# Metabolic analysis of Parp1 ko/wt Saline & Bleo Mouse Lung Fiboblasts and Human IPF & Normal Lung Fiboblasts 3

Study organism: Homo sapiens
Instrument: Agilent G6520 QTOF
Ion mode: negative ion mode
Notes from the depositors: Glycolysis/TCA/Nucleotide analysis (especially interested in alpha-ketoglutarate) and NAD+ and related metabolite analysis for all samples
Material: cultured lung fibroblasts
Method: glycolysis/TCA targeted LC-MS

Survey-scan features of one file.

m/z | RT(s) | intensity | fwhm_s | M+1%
791.487 | 196 | 5.6e3 | 14 | -
797.530 | 196 | 5.2e3 | 17 | 40
691.970 | 196 | 2.1e3 | 14 | 19
462.297 | 198 | 3.1e3 | 15 | 35
771.516 | 199 | 7.8e3 | 29 | 49
473.281 | 199 | 4.4e3 | 14 | 37
769.502 | 199 | 3.9e3 | 24 | 53
767.513 | 199 | 2.5e3 | 14 | 52
281.040 | 199 | 2.2e3 | 19 | -
480.308 | 200 | 1.2e4 | 15 | 30
524.276 | 201 | 2.2e3 | 16 | 41
464.311 | 201 | 1.9e3 | 16 | -
478.293 | 202 | 8.0e3 | 15 | 31
500.276 | 203 | 8.0e3 | 15 | -
279.038 | 203 | 6.3e3 | 45 | -
436.282 | 203 | 3.8e3 | 16 | 39
335.224 | 203 | 2.8e3 | 16 | 25
243.061 | 205 | 5.5e3 | 40 | -
421.225 | 206 | 1.7e5 | 14 | 23
321.210 | 206 | 4.0e3 | 15 | -
465.302 | 207 | 3.7e3 | 11 | 45
337.206 | 207 | 2.3e3 | 12 | -
501.281 | 207 | 2.3e3 | 16 | -
452.276 | 208 | 2.7e3 | 16 | 30
307.193 | 211 | 4.1e3 | 14 | -
745.501 | 213 | 8.4e3 | 28 | -
773.532 | 214 | 4.3e4 | 27 | 47
323.190 | 214 | 1.9e3 | 14 | -
293.178 | 215 | 1.6e4 | 14 | 17
761.536 | 215 | 2.4e3 | 32 | 63
746.505 | 216 | 4.2e3 | 32 | -
353.201 | 216 | 2.8e3 | 17 | 21
747.517 | 217 | 6.0e4 | 27 | 48
309.173 | 219 | 3.5e3 | 14 | 18
279.163 | 220 | 9.9e3 | 16 | 17
749.523 | 220 | 8.0e3 | 29 | 30
719.485 | 220 | 6.2e3 | 21 | 46
733.502 | 220 | 2.2e3 | 22 | -
339.199 | 222 | 1.5e4 | 16 | 24
250.146 | 222 | 2.7e3 | 16 | -
265.147 | 223 | 3.9e4 | 15 | 15
465.291 | 228 | 2.1e3 | 18 | -
325.183 | 229 | 3.2e4 | 17 | 21
303.201 | 231 | 5.0e3 | 15 | 21
311.167 | 233 | 3.4e4 | 16 | 20
247.038 | 237 | 2.1e3 | 14 | -
181.070 | 239 | 3.7e3 | 83 | -
218.033 | 239 | 2.3e3 | 56 | -
237.116 | 240 | 3.7e3 | 17 | 12
297.152 | 241 | 1.2e4 | 17 | 18
215.032 | 243 | 6.9e4 | 91 | -
275.167 | 243 | 1.3e4 | 20 | 16
357.277 | 243 | 2.1e3 | 21 | -
311.293 | 245 | 4.3e3 | 23 | -
71.013 | 245 | 2.4e3 | 39 | -
367.104 | 247 | 4.2e3 | 20 | -
322.166 | 247 | 3.6e3 | 17 | -
333.275 | 248 | 2.1e3 | 17 | 29
309.278 | 249 | 3.6e3 | 20 | -
143.034 | 249 | 2.2e3 | 71 | -
89.024 | 250 | 7.8e3 | 84 | -
217.030 | 251 | 2.5e4 | 93 | -
161.045 | 251 | 2.9e3 | 60 | -
216.035 | 252 | 5.5e3 | 94 | -
331.263 | 253 | 1.4e4 | 20 | 28
134.046 | 253 | 5.5e3 | 35 | -
297.277 | 253 | 2.6e3 | 19 | -
329.247 | 254 | 2.8e4 | 21 | 25
113.023 | 254 | 4.9e3 | 83 | 9
209.084 | 255 | 2.2e3 | 23 | -
327.232 | 256 | 4.8e4 | 19 | 24
363.209 | 256 | 2.5e3 | 19 | -
463.326 | 257 | 5.1e3 | 21 | 33
283.264 | 258 | 2.8e5 | 22 | 20
307.262 | 258 | 3.4e3 | 23 | 32
379.250 | 258 | 2.6e3 | 24 | -
507.297 | 258 | 2.0e3 | 22 | -
339.206 | 261 | 6.1e3 | 26 | -
305.246 | 262 | 2.0e4 | 22 | 21
341.208 | 262 | 2.7e3 | 23 | -
303.232 | 263 | 2.0e5 | 21 | 21
483.294 | 263 | 6.1e3 | 22 | 32
321.211 | 263 | 3.6e3 | 22 | -
461.310 | 264 | 2.7e3 | 20 | -
281.248 | 265 | 1.1e5 | 23 | 20
869.552 | 266 | 8.4e3 | 29 | 53
885.549 | 268 | 8.0e4 | 34 | 51
883.533 | 268 | 1.9e4 | 29 | 52
269.248 | 268 | 1.2e4 | 27 | 21
251.095 | 268 | 2.7e3 | 21 | -
301.216 | 268 | 3.0e4 | 24 | -
310.149 | 269 | 2.2e4 | 42 | -
121.029 | 269 | 3.8e3 | 6 | -
435.295 | 270 | 3.5e3 | 24 | -
888.559 | 271 | 4.0e3 | 35 | 27
279.232 | 272 | 3.2e4 | 23 | 21
267.232 | 272 | 7.7e3 | 22 | 20
302.220 | 272 | 6.8e3 | 23 | -
257.238 | 272 | 5.5e3 | 24 | 11
121.030 | 272 | 4.0e3 | 24 | -
857.518 | 274 | 6.4e3 | 30 | 52
255.233 | 275 | 2.5e5 | 25 | 17
277.216 | 275 | 3.9e3 | 24 | -
131.090 | 276 | 1.2e4 | 54 | -
351.220 | 278 | 2.8e3 | 27 | 32
130.087 | 279 | 1.7e5 | 56 | -
293.179 | 279 | 6.9e3 | 28 | -
254.220 | 280 | 7.7e3 | 27 | -
187.006 | 283 | 3.0e3 | 22 | -
253.217 | 284 | 4.3e4 | 26 | -
241.216 | 284 | 1.3e4 | 30 | -
251.201 | 284 | 2.7e3 | 30 | -
297.244 | 284 | 2.7e3 | 24 | -
249.184 | 286 | 4.3e3 | 27 | -
242.219 | 289 | 2.4e3 | 31 | -
168.066 | 290 | 4.4e3 | 49 | -
556.274 | 291 | 3.3e3 | 34 | -
557.285 | 291 | 3.2e3 | 36 | -
247.040 | 291 | 2.1e3 | 36 | -
227.201 | 296 | 2.5e4 | 29 | -
555.271 | 296 | 1.1e4 | 34 | -
269.239 | 297 | 2.2e3 | 12 | -
239.123 | 298 | 5.0e3 | 29 | -
531.271 | 299 | 3.4e3 | 32 | -
193.053 | 299 | 1.9e3 | 152 | -
228.204 | 301 | 4.6e3 | 29 | -
509.286 | 302 | 8.6e3 | 34 | 30
319.227 | 306 | 2.1e3 | 26 | -
353.048 | 307 | 5.4e3 | 28 | -
243.062 | 308 | 6.5e3 | 62 | -
507.271 | 308 | 2.7e3 | 32 | -
225.184 | 309 | 2.0e3 | 29 | 25
213.185 | 312 | 4.8e3 | 35 | 20
242.078 | 312 | 2.0e3 | 27 | -
483.270 | 312 | 2.0e3 | 33 | 29
482.174 | 313 | 4.9e3 | 32 | -
299.257 | 314 | 4.9e3 | 34 | -
88.040 | 315 | 4.2e3 | 60 | -
299.201 | 316 | 2.1e3 | 30 | -
151.042 | 321 | 1.9e3 | 27 | -
419.114 | 324 | 2.9e3 | 55 | -
180.059 | 326 | 2.6e3 | 115 | -
248.972 | 327 | 1.3e4 | 370 | -
199.170 | 327 | 1.3e4 | 39 | -
420.109 | 327 | 5.8e3 | 60 | 21
200.173 | 330 | 1.9e3 | 36 | -
418.110 | 334 | 1.5e4 | 62 | -
179.055 | 335 | 3.2e4 | 119 | -
117.074 | 338 | 2.5e3 | 55 | -
377.084 | 338 | 2.3e3 | 102 | -
309.170 | 341 | 3.9e3 | 54 | -
116.071 | 342 | 3.1e4 | 66 | -
239.076 | 342 | 1.3e4 | 91 | -
293.175 | 345 | 4.3e3 | 61 | -
114.055 | 346 | 1.1e4 | 65 | -
896.016 | 348 | 7.8e3 | 4 | 15
185.154 | 349 | 2.6e3 | 48 | -
249.034 | 356 | 3.1e3 | 4 | -
217.026 | 364 | 7.0e3 | 27 | -
193.053 | 365 | 1.9e3 | 51 | -
171.138 | 367 | 4.6e3 | 81 | -
237.082 | 370 | 4.7e3 | 62 | -
203.082 | 375 | 2.2e4 | 48 | -
165.074 | 375 | 7.0e3 | 57 | -
164.071 | 378 | 5.8e4 | 62 | -
249.031 | 379 | 3.3e3 | 34 | -
147.044 | 380 | 4.1e3 | 59 | -
204.084 | 381 | 3.4e3 | 46 | 19
282.083 | 386 | 2.2e3 | 59 | -
148.043 | 393 | 1.0e4 | 81 | -
292.071 | 399 | 5.0e3 | 98 | -
281.248 | 400 | 2.1e3 | 54 | -
316.115 | 402 | 3.9e3 | 92 | -
209.093 | 403 | 2.5e3 | 74 | -
242.079 | 404 | 6.0e3 | 91 | -
217.020 | 408 | 3.6e3 | 25 | -
247.040 | 416 | 8.0e3 | 145 | -
249.033 | 425 | 4.1e3 | 84 | -
157.123 | 429 | 2.3e4 | 62 | -
158.126 | 432 | 2.6e3 | 57 | -
171.011 | 438 | 2.1e3 | 41 | -
172.957 | 448 | 2.3e3 | 187 | -
135.031 | 450 | 9.3e3 | 52 | -
217.013 | 450 | 2.6e3 | 8 | -
209.084 | 455 | 2.5e3 | 23 | -
130.052 | 458 | 4.3e3 | 70 | -
143.107 | 459 | 1.6e4 | 21 | -
207.069 | 459 | 8.0e3 | 457 | -
217.009 | 462 | 2.9e3 | 6 | -
144.110 | 462 | 2.0e3 | 18 | -
129.055 | 465 | 2.0e4 | 19 | -
173.116 | 465 | 2.0e3 | 17 | -
249.111 | 466 | 2.8e3 | 22 | -
165.978 | 467 | 4.1e3 | 15 | 13
217.013 | 468 | 2.0e3 | 5 | -
359.083 | 470 | 1.9e3 | 12 | -
599.318 | 471 | 2.0e4 | 19 | 35
996.011 | 472 | 2.7e5 | 5 | 22
119.036 | 472 | 2.6e5 | 112 | -
805.984 | 472 | 1.7e5 | 4 | 16
1040.037 | 472 | 4.9e4 | 15 | 25
727.992 | 472 | 2.3e4 | 4 | 13
982.996 | 472 | 1.9e4 | 47 | 17
323.106 | 472 | 1.8e4 | 16 | 21
939.999 | 472 | 1.7e4 | 4 | 20
896.016 | 472 | 1.3e4 | 4 | 25
343.087 | 472 | 1.3e4 | 30 | 20
827.985 | 472 | 6.1e3 | 14 | 22
581.958 | 472 | 5.1e3 | 7 | -
261.057 | 472 | 4.8e3 | 119 | -
691.975 | 472 | 4.7e3 | 4 | -
605.996 | 472 | 3.5e3 | 11 | -
245.129 | 472 | 2.7e3 | 14 | -
715.973 | 472 | 2.6e3 | 4 | -
171.135 | 472 | 2.5e3 | 63 | -
693.969 | 472 | 2.2e3 | 8 | -
171.102 | 473 | 3.7e3 | 54 | 17
329.190 | 476 | 1.3e4 | 17 | 19
307.111 | 477 | 3.9e4 | 26 | 18
229.135 | 477 | 3.2e3 | 29 | -
615.229 | 478 | 2.8e3 | 19 | -
619.287 | 481 | 6.4e3 | 19 | 38
370.106 | 482 | 1.0e4 | 13 | 18
597.304 | 482 | 3.0e3 | 18 | 35
61.989 | 483 | 4.2e3 | 12 | -
129.090 | 485 | 6.5e3 | 17 | -
583.325 | 488 | 2.9e3 | 15 | -
414.211 | 489 | 3.2e3 | 12 | -
351.217 | 490 | 1.2e4 | 14 | -
387.193 | 491 | 6.1e3 | 13 | 26
115.040 | 491 | 2.0e3 | 21 | -
315.190 | 491 | 1.9e3 | 6 | -
285.100 | 492 | 3.0e3 | 437 | 23
175.042 | 493 | 1.1e4 | 453 | -
352.220 | 493 | 2.9e3 | 16 | -
834.528 | 494 | 1.6e4 | 18 | 51
157.086 | 495 | 2.1e3 | 24 | -
838.557 | 497 | 8.6e3 | 22 | 44
836.542 | 498 | 1.6e4 | 19 | 45
217.005 | 499 | 2.8e3 | 39 | -
808.512 | 502 | 3.2e3 | 20 | 62
810.527 | 503 | 2.0e4 | 22 | 47
131.071 | 504 | 1.6e4 | 15 | 8
812.541 | 504 | 1.1e4 | 24 | 44
261.059 | 507 | 2.5e3 | 31 | -
115.076 | 509 | 1.2e4 | 15 | -
193.053 | 509 | 2.0e3 | 126 | -
786.527 | 512 | 1.4e4 | 25 | 47
784.511 | 512 | 2.5e3 | 22 | 50
789.546 | 515 | 7.6e3 | 39 | 32
261.057 | 516 | 3.3e3 | 58 | -
371.059 | 519 | 2.2e3 | 19 | 29
788.542 | 520 | 1.8e4 | 37 | -
774.528 | 520 | 2.6e3 | 29 | 45
249.033 | 520 | 2.5e3 | 8 | 16
758.496 | 522 | 2.7e3 | 20 | 41
760.512 | 523 | 1.4e4 | 27 | -
762.520 | 523 | 2.2e3 | 29 | -
243.178 | 524 | 4.8e3 | 20 | 11
278.152 | 525 | 2.7e3 | 15 | -
242.175 | 526 | 2.8e4 | 18 | 15
761.515 | 527 | 6.6e3 | 25 | -
249.029 | 527 | 2.8e3 | 35 | -
732.480 | 529 | 2.5e3 | 22 | 46
192.066 | 537 | 2.4e4 | 17 | -
268.076 | 538 | 2.2e3 | 35 | -
193.064 | 539 | 3.5e3 | 21 | -
448.305 | 542 | 2.9e3 | 16 | 40
303.049 | 542 | 2.6e3 | 31 | 21
267.073 | 543 | 1.5e4 | 33 | -
180.066 | 550 | 6.6e4 | 29 | 11
249.033 | 550 | 4.0e3 | 22 | -
176.039 | 555 | 8.1e3 | 22 | -
228.160 | 557 | 3.3e3 | 19 | -
181.965 | 560 | 2.0e3 | 48 | -
121.029 | 565 | 4.6e3 | 20 | 14
624.064 | 570 | 2.1e3 | 17 | -
896.030 | 570 | 2.0e3 | 6 | -
249.021 | 572 | 1.7e4 | 23 | -
499.049 | 572 | 1.0e4 | 17 | 15
749.079 | 572 | 2.9e3 | 16 | 25
190.053 | 572 | 2.6e3 | 20 | 17
124.007 | 573 | 2.5e5 | 27 | 3
271.003 | 573 | 8.4e3 | 31 | 9
521.031 | 574 | 2.9e3 | 21 | 20
501.046 | 576 | 2.1e3 | 19 | -
178.050 | 581 | 2.4e3 | 20 | -
217.003 | 583 | 3.9e3 | 121 | -
166.017 | 585 | 8.7e3 | 20 | -
261.058 | 586 | 1.9e3 | 27 | -
152.002 | 592 | 2.2e3 | 19 | -
74.025 | 597 | 5.8e3 | 29 | -
118.050 | 599 | 3.8e4 | 31 | -
180.054 | 607 | 2.1e3 | 9 | -
205.019 | 613 | 2.0e3 | 17 | -
227.067 | 614 | 2.0e3 | 17 | -
313.112 | 617 | 5.3e3 | 23 | -
109.040 | 621 | 3.6e3 | 36 | -
127.050 | 622 | 3.5e4 | 38 | -
145.061 | 623 | 4.5e5 | 39 | 6
128.036 | 623 | 1.3e4 | 45 | -
203.020 | 624 | 6.3e3 | 45 | 11
217.002 | 624 | 3.5e3 | 17 | -
261.056 | 645 | 4.0e3 | 30 | -
247.040 | 646 | 1.3e4 | 30 | 16
218.103 | 647 | 2.1e3 | 18 | -
249.036 | 650 | 5.9e3 | 30 | 15
202.052 | 655 | 1.8e4 | 9 | -
201.056 | 655 | 4.5e3 | 8 | -
857.974 | 655 | 2.0e3 | 71 | -
154.061 | 656 | 3.4e4 | 30 | 8
216.068 | 656 | 5.2e3 | 9 | -
215.057 | 656 | 2.1e3 | 5 | -
148.990 | 657 | 3.2e3 | 18 | -
309.081 | 657 | 2.8e3 | 12 | 19
298.989 | 658 | 1.5e4 | 15 | 18
186.110 | 658 | 2.1e3 | 17 | -
115.021 | 659 | 3.2e3 | 15 | -
187.041 | 661 | 6.0e4 | 11 | 8
186.045 | 661 | 1.4e4 | 11 | -
221.011 | 663 | 3.1e4 | 16 | 13
131.045 | 663 | 8.6e3 | 23 | 6
293.032 | 663 | 2.2e3 | 13 | 20
270.975 | 664 | 3.0e3 | 22 | -
1010.025 | 665 | 3.0e4 | 14 | 24
214.048 | 665 | 2.0e4 | 24 | -
524.297 | 666 | 8.2e3 | 16 | 29
288.985 | 666 | 2.0e3 | 14 | -
215.047 | 667 | 1.9e3 | 18 | -
181.049 | 671 | 2.6e3 | 13 | -
137.034 | 672 | 4.0e3 | 13 | -
965.998 | 674 | 2.2e4 | 18 | -
190.071 | 676 | 4.5e3 | 13 | -
256.234 | 678 | 2.1e3 | 12 | -
160.060 | 679 | 2.8e3 | 13 | -
189.039 | 682 | 2.9e3 | 15 | -
256.076 | 685 | 2.2e3 | 18 | -
254.079 | 686 | 6.9e3 | 16 | -
218.102 | 687 | 8.3e4 | 17 | 11
322.076 | 687 | 3.2e3 | 15 | -
437.212 | 688 | 1.9e3 | 13 | -
185.994 | 694 | 2.3e3 | 20 | -
128.034 | 696 | 1.5e5 | 17 | 6
249.034 | 707 | 2.7e3 | 23 | -
146.045 | 711 | 1.3e4 | 15 | -
185.021 | 711 | 2.8e3 | 16 | -
256.236 | 715 | 2.0e3 | 136 | -
192.033 | 716 | 3.8e3 | 15 | -
217.082 | 718 | 5.5e3 | 16 | -
187.072 | 723 | 1.3e4 | 15 | -
173.057 | 725 | 2.3e3 | 17 | -
135.029 | 737 | 6.6e3 | 21 | -
152.938 | 754 | 2.1e3 | 147 | -
223.019 | 761 | 4.2e3 | 68 | -
305.021 | 762 | 4.7e3 | 66 | -
387.023 | 762 | 2.1e3 | 60 | -
142.019 | 764 | 4.4e3 | 73 | -
217.002 | 765 | 4.6e3 | 342 | -
141.016 | 767 | 7.2e4 | 101 | -
118.969 | 767 | 2.5e3 | 71 | -
246.980 | 769 | 2.2e3 | 81 | -
59.014 | 774 | 1.6e4 | 97 | -
176.983 | 774 | 4.1e3 | 147 | -
245.042 | 774 | 3.4e3 | 23 | -
181.008 | 774 | 2.2e3 | 90 | -
173.103 | 776 | 3.3e3 | 69 | -
247.036 | 776 | 2.0e3 | 16 | -
195.050 | 784 | 1.3e4 | 30 | -
116.971 | 785 | 6.3e3 | 85 | -
92.927 | 792 | 2.0e3 | 122 | -
151.026 | 815 | 2.5e3 | 19 | -
273.126 | 819 | 4.1e3 | 24 | -
154.944 | 849 | 2.2e3 | 166 | -
145.097 | 850 | 5.2e3 | 43 | -
333.059 | 857 | 2.6e3 | 17 | -
287.050 | 863 | 2.8e3 | 23 | -
208.934 | 865 | 2.8e3 | 50 | -
232.923 | 870 | 3.6e3 | 54 | -
286.911 | 873 | 2.7e3 | 42 | -
286.909 | 878 | 2.3e3 | 13 | -
167.020 | 880 | 2.0e3 | 16 | -
255.160 | 882 | 3.0e3 | 23 | 22
249.033 | 884 | 1.9e3 | 51 | -
247.040 | 885 | 4.4e3 | 55 | -
154.011 | 886 | 2.9e3 | 15 | -
189.988 | 886 | 2.4e3 | 13 | -
132.029 | 887 | 2.3e4 | 18 | 5
301.065 | 894 | 3.7e3 | 11 | -
204.004 | 899 | 1.4e4 | 25 | 7
359.042 | 899 | 4.9e3 | 12 | -
168.027 | 900 | 1.8e4 | 21 | -
540.052 | 900 | 1.0e4 | 19 | 22
337.061 | 900 | 9.6e3 | 15 | -
225.985 | 900 | 4.3e3 | 26 | -
146.045 | 901 | 2.9e5 | 18 | 6
128.035 | 901 | 3.2e4 | 18 | 8
315.080 | 901 | 2.7e4 | 15 | 13
662.099 | 901 | 4.5e3 | 17 | 32
359.044 | 902 | 4.0e3 | 20 | 15
102.056 | 902 | 3.0e3 | 18 | -
